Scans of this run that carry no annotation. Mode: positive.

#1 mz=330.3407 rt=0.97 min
1. 159.160;115
2. 176.922;147
3. 182.983;80
4. 186.167;99
5. 207.063;161
6. 210.144;136
7. 238.280;165
8. 244.176;268
9. 244.979;155
10. 248.073;128
11. 249.057;325
12. 252.074;40
13. 254.050;163
14. 255.047;270
15. 263.053;125
16. 269.255;343
17. 272.032;132
18. 284.066;68
19. 287.027;147
20. 295.132;134
21. 312.247;1000
22. 313.216;292

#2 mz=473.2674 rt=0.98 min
1. 167.094;201
2. 181.060;40
3. 209.117;195
4. 213.087;262
5. 266.207;285
6. 267.244;220
7. 285.250;160
8. 297.187;428
9. 325.348;173
10. 332.928;260
11. 354.905;192
12. 357.988;133
13. 365.209;138
14. 382.961;297
15. 386.929;64
16. 388.098;308
17. 391.045;1000
18. 391.998;47
19. 399.168;304
20. 412.100;314
21. 413.178;217
22. 415.163;471
23. 429.963;99
24. 431.280;110
25. 455.289;301

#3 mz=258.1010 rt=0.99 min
1. 113.088;18
2. 161.065;17
3. 258.098;1000

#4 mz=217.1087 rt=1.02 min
1. 101.060;76
2. 129.174;308
3. 132.958;27
4. 143.147;31
5. 147.158;76
6. 155.074;454
7. 157.975;107
8. 173.061;1000
9. 175.989;139
10. 199.160;739
11. 200.118;27

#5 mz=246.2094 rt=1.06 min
1. 122.853;120
2. 171.991;546
3. 188.200;102
4. 228.900;1000

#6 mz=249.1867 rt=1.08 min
1. 91.012;32
2. 118.120;88
3. 135.170;31
4. 160.152;161
5. 161.171;429
6. 163.032;94
7. 166.131;69
8. 175.128;120
9. 176.094;1000
10. 185.118;32
11. 231.204;86

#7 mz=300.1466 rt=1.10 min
1. 100.101;78
2. 222.027;72
3. 241.854;155
4. 243.011;177
5. 254.207;333
6. 268.260;249
7. 269.219;88
8. 271.247;32
9. 282.194;1000
10. 283.278;403

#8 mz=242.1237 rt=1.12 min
1. 114.084;12
2. 133.150;14
3. 146.945;13
4. 148.990;15
5. 207.140;29
6. 218.820;13
7. 224.168;15
8. 224.850;14
9. 233.796;14
10. 242.122;1000

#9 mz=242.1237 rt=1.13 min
1. 142.114;204
2. 207.154;276
3. 210.267;48
4. 224.224;392
5. 225.183;1000

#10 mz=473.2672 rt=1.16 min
1. 99.034;129
2. 153.105;141
3. 209.169;166
4. 255.244;62
5. 320.941;110
6. 325.350;35
7. 331.839;132
8. 347.099;217
9. 355.152;56
10. 385.204;78
11. 387.907;286
12. 390.816;1000
13. 391.450;59
14. 399.264;492
15. 407.197;506
16. 409.033;493
17. 413.371;219
18. 414.093;163
19. 415.327;125
20. 416.477;77
21. 427.944;197
22. 429.490;112
23. 435.475;274
24. 436.928;51
25. 456.248;919
26. 464.511;415

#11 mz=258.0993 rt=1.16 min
1. 95.116;17
2. 137.880;17
3. 142.161;17
4. 192.166;20
5. 198.022;16
6. 224.201;18
7. 258.098;1000

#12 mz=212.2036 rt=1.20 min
1. 86.118;1000
2. 108.090;330
3. 140.185;345
4. 141.160;97
5. 170.049;80
6. 178.213;633
7. 179.124;148
8. 180.111;523
9. 194.088;494
10. 195.179;717

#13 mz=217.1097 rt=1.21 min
1. 110.993;22
2. 133.055;52
3. 143.096;57
4. 155.111;1000
5. 157.055;48
6. 173.141;451
7. 199.164;574

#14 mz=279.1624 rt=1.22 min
1. 75.082;53
2. 95.090;93
3. 121.067;226
4. 147.178;49
5. 155.108;103
6. 161.149;24
7. 165.146;36
8. 167.197;234
9. 177.148;68
10. 195.158;87
11. 201.259;244
12. 202.133;132
13. 205.096;1000
14. 219.097;177
15. 221.204;47
16. 222.913;213
17. 233.111;71
18. 241.149;99
19. 243.300;162
20. 251.276;287
21. 260.740;29

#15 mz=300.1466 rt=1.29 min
1. 81.100;197
2. 187.115;314
3. 198.945;265
4. 212.152;110
5. 239.238;141
6. 283.161;1000

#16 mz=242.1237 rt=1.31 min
1. 88.073;189
2. 126.116;181
3. 142.079;194
4. 182.160;114
5. 197.861;68
6. 214.223;83
7. 224.195;1000
8. 225.172;546

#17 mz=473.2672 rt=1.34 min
1. 129.010;185
2. 211.158;231
3. 276.914;49
4. 297.206;57
5. 319.330;63
6. 323.014;136
7. 325.137;249
8. 339.194;142
9. 357.273;526
10. 375.328;159
11. 387.996;285
12. 389.117;198
13. 391.049;706
14. 397.074;268
15. 412.877;696
16. 413.935;272
17. 415.145;1000
18. 417.418;194
19. 452.023;427
20. 455.385;392

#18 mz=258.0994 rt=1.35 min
1. 257.268;22
2. 258.098;1000
3. 258.123;348
4. 258.224;47
5. 258.245;25
6. 258.281;30

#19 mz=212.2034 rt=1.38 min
1. 136.099;443
2. 138.143;718
3. 142.030;559
4. 153.046;767
5. 170.193;382
6. 170.871;557
7. 178.221;689
8. 180.075;378
9. 194.235;1000
10. 195.140;112

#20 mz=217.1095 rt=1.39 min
1. 111.125;52
2. 142.161;31
3. 155.110;1000
4. 161.141;66
5. 173.092;381
6. 199.164;427

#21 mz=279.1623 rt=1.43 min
1. 67.072;154
2. 149.021;542
3. 153.090;217
4. 155.119;25
5. 161.047;39
6. 165.181;59
7. 173.174;43
8. 179.164;49
9. 203.171;104
10. 205.098;1000
11. 221.150;187
12. 243.186;140
13. 261.208;607

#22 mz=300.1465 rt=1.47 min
1. 109.074;42
2. 167.194;95
3. 192.767;115
4. 198.098;37
5. 199.164;65
6. 202.144;36
7. 208.192;170
8. 225.226;195
9. 227.103;104
10. 244.240;240
11. 264.081;42
12. 265.312;153
13. 268.163;565
14. 273.296;108
15. 280.251;89
16. 281.259;177
17. 283.199;1000

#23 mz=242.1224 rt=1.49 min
1. 81.103;40
2. 142.116;313
3. 165.132;224
4. 172.192;51
5. 178.123;253
6. 207.174;232
7. 224.141;1000

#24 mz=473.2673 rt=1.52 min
1. 215.087;118
2. 315.191;406
3. 329.331;413
4. 330.052;35
5. 345.944;115
6. 381.300;336
7. 383.177;338
8. 388.335;234
9. 391.242;698
10. 392.020;240
11. 397.340;287
12. 413.016;489
13. 415.099;812
14. 437.487;115
15. 441.160;297
16. 454.735;418
17. 455.444;1000

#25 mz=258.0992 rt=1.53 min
1. 175.059;18
2. 258.097;1000

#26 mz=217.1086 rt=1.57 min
1. 87.029;49
2. 111.023;133
3. 155.191;756
4. 158.119;150
5. 173.098;1000
6. 175.966;47
7. 189.234;237
8. 199.166;479

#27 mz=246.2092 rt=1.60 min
1. 104.981;51
2. 187.973;136
3. 189.125;560
4. 228.317;1000

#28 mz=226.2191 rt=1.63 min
1. 107.014;181
2. 115.056;242
3. 136.076;94
4. 141.083;188
5. 150.093;234
6. 166.157;215
7. 168.114;213
8. 181.132;105
9. 192.100;67
10. 192.909;92
11. 209.202;1000

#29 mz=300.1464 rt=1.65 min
1. 99.040;183
2. 166.034;43
3. 181.188;72
4. 194.222;77
5. 197.240;58
6. 198.205;85
7. 199.102;69
8. 214.882;40
9. 253.981;124
10. 265.270;88
11. 283.346;1000

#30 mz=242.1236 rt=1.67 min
1. 80.972;203
2. 93.068;99
3. 102.113;93
4. 145.103;102
5. 153.948;812
6. 156.026;31
7. 164.193;115
8. 168.001;97
9. 183.075;40
10. 205.988;237
11. 207.190;1000
12. 225.236;679

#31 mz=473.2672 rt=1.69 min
1. 229.916;152
2. 235.125;146
3. 248.180;57
4. 266.172;113
5. 267.205;68
6. 310.317;70
7. 313.119;149
8. 320.985;126
9. 338.276;315
10. 357.287;208
11. 373.173;142
12. 379.891;64
13. 387.953;24
14. 390.114;60
15. 390.945;1000
16. 395.116;51
17. 397.124;54
18. 413.133;480
19. 415.075;259
20. 432.164;225
21. 441.352;113
22. 456.417;591

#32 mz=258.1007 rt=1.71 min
1. 126.041;17
2. 126.846;18
3. 170.957;18
4. 214.107;19
5. 221.030;19
6. 247.104;19
7. 248.275;22
8. 258.097;1000

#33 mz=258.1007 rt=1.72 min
1. 106.082;52
2. 130.108;115
3. 186.050;201
4. 240.182;1000
5. 241.206;457

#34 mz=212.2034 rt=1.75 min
1. 100.138;433
2. 123.133;173
3. 128.147;972
4. 141.144;444
5. 152.096;460
6. 155.936;87
7. 178.176;351
8. 194.243;1000

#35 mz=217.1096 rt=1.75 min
1. 69.063;28
2. 99.061;36
3. 111.127;170
4. 129.035;25
5. 143.150;49
6. 155.039;319
7. 158.053;39
8. 173.076;726
9. 199.047;1000

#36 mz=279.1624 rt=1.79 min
1. 57.058;56
2. 137.012;52
3. 139.164;44
4. 140.113;52
5. 149.173;310
6. 163.140;322
7. 165.150;41
8. 169.147;82
9. 205.070;1000
10. 219.154;50
11. 221.014;235
12. 234.266;36
13. 261.207;444
14. 262.292;75

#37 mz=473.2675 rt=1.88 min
1. 320.888;188
2. 325.395;321
3. 331.030;172
4. 354.915;405
5. 361.207;509
6. 371.860;287
7. 373.084;262
8. 387.763;392
9. 391.173;853
10. 391.953;43
11. 399.300;86
12. 401.172;558
13. 412.700;493
14. 442.251;238
15. 455.403;682
16. 456.323;1000

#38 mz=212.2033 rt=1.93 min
1. 72.097;1000
2. 122.075;180
3. 134.096;100
4. 136.135;267
5. 150.166;238
6. 152.126;291
7. 154.197;84
8. 156.159;38
9. 179.137;365
10. 194.199;678

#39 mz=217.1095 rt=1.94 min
1. 129.072;76
2. 130.071;158
3. 155.083;1000
4. 173.175;821
5. 175.167;25
6. 199.101;521

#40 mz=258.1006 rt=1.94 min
1. 211.993;19
2. 215.177;19
3. 217.838;20
4. 227.992;19
5. 258.097;1000

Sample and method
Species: Homo sapiens
Acquired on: LTQ Orbitrap Velos
This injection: time: 48 h; strain: HEK293T; material: cells; treatment: viral protein NSP6 plasmid
Data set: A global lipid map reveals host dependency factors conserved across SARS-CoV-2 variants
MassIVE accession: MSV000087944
